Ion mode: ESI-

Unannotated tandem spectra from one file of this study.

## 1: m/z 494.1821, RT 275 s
175.0272[68]
176.0350[18]
177.0918[13]
202.0788[8]
205.0868[9]
249.0765[19]
353.1258[24]
381.1211[26]
425.1111[23]
494.1810[100]

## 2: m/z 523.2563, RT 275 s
311.1728[14]
523.2574[100]

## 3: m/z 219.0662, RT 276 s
217.0660[28]
219.0663[100]

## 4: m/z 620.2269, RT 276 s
620.2269[100]

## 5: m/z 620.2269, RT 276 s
68.9152[5]
78.9592[12]
152.9963[1]
171.0068[34]
202.0522[1]
202.0788[7]
203.0827[1]
310.0725[1]
375.0729[7]
379.1436[5]
407.0648[1]
508.1048[1]
551.1575[23]
552.1603[1]
620.2283[100]

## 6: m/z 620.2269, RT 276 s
78.9591[16]
171.0065[34]
551.1569[30]
620.2275[100]

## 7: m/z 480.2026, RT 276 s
480.2028[100]

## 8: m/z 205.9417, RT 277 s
205.9417[100]

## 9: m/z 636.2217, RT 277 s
636.2221[100]

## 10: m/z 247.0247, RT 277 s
219.0298[30]
247.0249[100]

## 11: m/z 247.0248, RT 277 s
247.0248[100]

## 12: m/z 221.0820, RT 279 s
221.0820[100]

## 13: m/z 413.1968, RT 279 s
123.0452[19]
413.1970[100]

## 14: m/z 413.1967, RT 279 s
413.1967[100]

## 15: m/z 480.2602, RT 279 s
480.2603[100]

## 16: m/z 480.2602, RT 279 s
202.0788[70]
221.0820[100]

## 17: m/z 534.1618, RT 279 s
534.1619[100]

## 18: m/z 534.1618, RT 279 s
61.9884[100]
202.0788[6]
534.1617[26]

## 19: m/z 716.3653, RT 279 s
716.3655[100]

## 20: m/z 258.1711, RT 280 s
258.1711[100]

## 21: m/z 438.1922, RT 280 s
438.1922[100]

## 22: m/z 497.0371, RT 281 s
123.0088[33]
497.0369[100]

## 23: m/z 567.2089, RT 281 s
567.2088[100]

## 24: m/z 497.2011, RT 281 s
123.0089[41]
124.0120[7]
190.0506[15]
191.0546[7]
202.0788[24]
314.0672[20]
315.0710[29]
325.0544[67]
340.0410[30]
358.0568[15]
359.0604[25]
372.0311[9]
389.0162[68]
427.1275[17]
428.1305[67]
497.1949[100]

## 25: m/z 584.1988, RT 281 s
584.1989[100]

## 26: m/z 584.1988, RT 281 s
61.9885[100]
202.0788[6]
584.1987[43]

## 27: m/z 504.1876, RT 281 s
61.9884[100]
202.0788[4]

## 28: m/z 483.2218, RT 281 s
482.2185[100]
483.2218[30]

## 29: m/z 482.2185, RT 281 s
482.2185[100]

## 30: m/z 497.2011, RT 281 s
496.1978[100]
497.2011[31]

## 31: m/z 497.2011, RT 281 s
123.0089[36]
124.0119[7]
190.0507[18]
191.0541[7]
202.0788[11]
314.0672[22]
315.0706[34]
325.0542[41]
340.0409[23]
358.0569[15]
359.0602[25]
389.0161[45]
427.1273[15]
428.1304[65]
497.1973[100]

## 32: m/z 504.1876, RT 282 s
61.9884[100]
202.0788[5]
441.1917[4]

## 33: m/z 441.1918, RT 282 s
397.2021[13]
441.1935[100]

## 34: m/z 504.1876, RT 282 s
61.9885[100]
202.0788[4]
441.1916[4]

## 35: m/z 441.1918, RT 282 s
202.0788[79]
441.1930[100]

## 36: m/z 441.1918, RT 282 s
441.1918[100]

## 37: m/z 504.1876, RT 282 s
61.9884[100]
202.0788[4]
441.1920[4]

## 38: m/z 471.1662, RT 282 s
471.1663[100]

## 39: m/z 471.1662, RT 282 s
117.0194[27]
471.1657[100]

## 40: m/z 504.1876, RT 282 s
61.9884[100]
202.0788[8]
441.1913[3]

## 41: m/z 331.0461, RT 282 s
331.0461[100]

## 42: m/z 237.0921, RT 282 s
237.0921[100]

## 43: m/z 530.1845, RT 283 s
530.1852[100]

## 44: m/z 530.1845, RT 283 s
202.0788[13]
351.1113[37]
366.1349[71]
393.0615[18]
461.1145[12]
486.1930[39]
530.1833[100]

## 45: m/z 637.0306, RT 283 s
79.9573[14]
80.9651[5]
202.0788[1]
415.0649[1]
479.0264[8]
480.0338[2]
637.0307[100]

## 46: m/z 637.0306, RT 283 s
79.9574[14]
80.9652[5]
479.0266[8]
637.0304[100]

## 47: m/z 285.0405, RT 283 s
285.0405[100]

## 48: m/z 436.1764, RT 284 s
436.1765[100]

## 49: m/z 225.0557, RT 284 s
225.0557[100]

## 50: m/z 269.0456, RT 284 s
269.0456[100]

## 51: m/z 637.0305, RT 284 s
79.9574[47]
80.9652[14]
108.0218[3]
171.9836[5]
202.0788[2]
251.0020[5]
388.0780[2]
399.0689[2]
415.0648[4]
479.0267[31]
480.0329[3]
637.0307[100]

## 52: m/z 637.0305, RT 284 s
79.9574[45]
80.9652[15]
171.9836[5]
202.0788[9]
251.0019[6]
415.0646[4]
479.0262[30]
637.0302[100]

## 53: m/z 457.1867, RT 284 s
457.1867[100]

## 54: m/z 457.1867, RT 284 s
413.1970[100]
457.1872[30]

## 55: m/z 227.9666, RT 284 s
78.9189[100]
227.9664[16]

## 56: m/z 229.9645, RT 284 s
80.9169[100]
229.9645[16]

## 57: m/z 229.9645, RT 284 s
80.9170[100]
229.9649[18]

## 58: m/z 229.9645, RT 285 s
80.9169[100]
185.9746[7]
202.0788[6]
229.9646[89]

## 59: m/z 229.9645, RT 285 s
80.9169[100]
202.0788[10]
229.9645[97]

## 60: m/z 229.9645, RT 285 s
80.9169[100]
229.9645[19]

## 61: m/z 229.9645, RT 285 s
80.9169[100]
202.0788[6]
229.9644[19]

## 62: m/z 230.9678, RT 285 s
80.9169[100]
202.0788[5]
230.9677[18]

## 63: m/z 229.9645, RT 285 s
80.9169[100]
185.9747[7]
229.9647[92]
